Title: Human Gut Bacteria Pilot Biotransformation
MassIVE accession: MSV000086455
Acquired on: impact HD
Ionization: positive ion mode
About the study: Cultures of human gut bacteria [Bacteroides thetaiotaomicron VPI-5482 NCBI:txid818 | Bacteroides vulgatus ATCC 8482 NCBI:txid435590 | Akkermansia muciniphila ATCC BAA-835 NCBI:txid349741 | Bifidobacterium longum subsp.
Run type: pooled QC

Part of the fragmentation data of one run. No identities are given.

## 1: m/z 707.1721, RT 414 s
707.171 : 1.000,
357.055 : 0.152,
355.057 : 0.115,
356.060 : 0.081,
299.045 : 0.066,
223.040 : 0.063,
361.013 : 0.060,
301.044 : 0.056,
300.045 : 0.050,
359.017 : 0.050,
284.992 : 0.047,
358.056 : 0.044,
286.989 : 0.040,
373.087 : 0.039

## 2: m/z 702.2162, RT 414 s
355.058 : 1.000,
299.045 : 0.510,
359.016 : 0.497,
223.039 : 0.483,
284.991 : 0.301,
356.058 : 0.273,
357.055 : 0.218,
371.094 : 0.209,
429.083 : 0.195,
300.044 : 0.161,
225.021 : 0.150,
167.023 : 0.149,
360.017 : 0.142,
297.066 : 0.094

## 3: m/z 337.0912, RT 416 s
104.948 : 1.000,
184.857 : 0.510,
335.211 : 0.410,
279.140 : 0.323,
186.968 : 0.303,
308.069 : 0.287,
175.006 : 0.270,
263.140 : 0.257,
93.024 : 0.240,
335.166 : 0.240,
83.034 : 0.237,
185.854 : 0.227,
150.096 : 0.223

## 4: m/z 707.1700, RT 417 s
707.172 : 1.000,
357.061 : 0.101,
356.053 : 0.099,
361.016 : 0.089,
355.063 : 0.083,
223.037 : 0.074,
551.330 : 0.065,
184.858 : 0.062,
495.259 : 0.052,
705.465 : 0.049,
608.398 : 0.046,
284.990 : 0.039,
663.450 : 0.038,
429.078 : 0.036

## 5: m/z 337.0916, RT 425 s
175.005 : 1.000,
104.948 : 0.837,
184.862 : 0.582,
308.073 : 0.574,
176.033 : 0.365,
277.118 : 0.344,
195.072 : 0.305,
335.163 : 0.287,
162.872 : 0.241,
335.119 : 0.238

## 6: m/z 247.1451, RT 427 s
124.047 : 1.000,
148.051 : 0.290,
104.948 : 0.133,
184.856 : 0.131,
107.017 : 0.069,
166.979 : 0.066,
125.048 : 0.054,
189.080 : 0.043

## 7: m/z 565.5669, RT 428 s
282.260 : 1.000,
310.295 : 0.929,
327.325 : 0.233,
311.297 : 0.216,
299.289 : 0.215,
309.312 : 0.163,
283.265 : 0.151,
281.280 : 0.146,
184.858 : 0.120,
565.566 : 0.079,
328.325 : 0.052,
300.290 : 0.040,
563.371 : 0.037,
312.307 : 0.034

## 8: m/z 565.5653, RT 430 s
310.294 : 1.000,
282.262 : 0.814,
299.289 : 0.260,
327.324 : 0.257,
311.297 : 0.235,
281.278 : 0.184,
309.310 : 0.139,
283.264 : 0.127,
565.568 : 0.098,
184.858 : 0.049,
328.329 : 0.045,
242.827 : 0.037,
300.293 : 0.034

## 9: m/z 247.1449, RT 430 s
124.047 : 1.000,
148.052 : 0.145,
107.016 : 0.101,
165.079 : 0.098,
184.857 : 0.098,
166.977 : 0.087,
104.949 : 0.049

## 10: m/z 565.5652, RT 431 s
310.295 : 1.000,
282.261 : 0.967,
327.322 : 0.232,
311.299 : 0.227,
299.289 : 0.221,
281.277 : 0.165,
283.262 : 0.164,
309.309 : 0.123,
565.565 : 0.116,
184.858 : 0.098,
328.326 : 0.086,
300.292 : 0.072,
563.376 : 0.031

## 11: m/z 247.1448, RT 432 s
124.046 : 1.000,
148.053 : 0.205,
184.860 : 0.174,
83.011 : 0.114,
107.014 : 0.113,
80.897 : 0.089,
166.979 : 0.069,
125.051 : 0.052,
165.082 : 0.049

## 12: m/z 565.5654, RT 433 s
282.261 : 1.000,
310.295 : 0.795,
327.323 : 0.227,
299.290 : 0.226,
311.300 : 0.212,
283.266 : 0.177,
309.310 : 0.157,
281.276 : 0.140,
184.859 : 0.104,
565.567 : 0.075,
300.291 : 0.059,
328.324 : 0.046
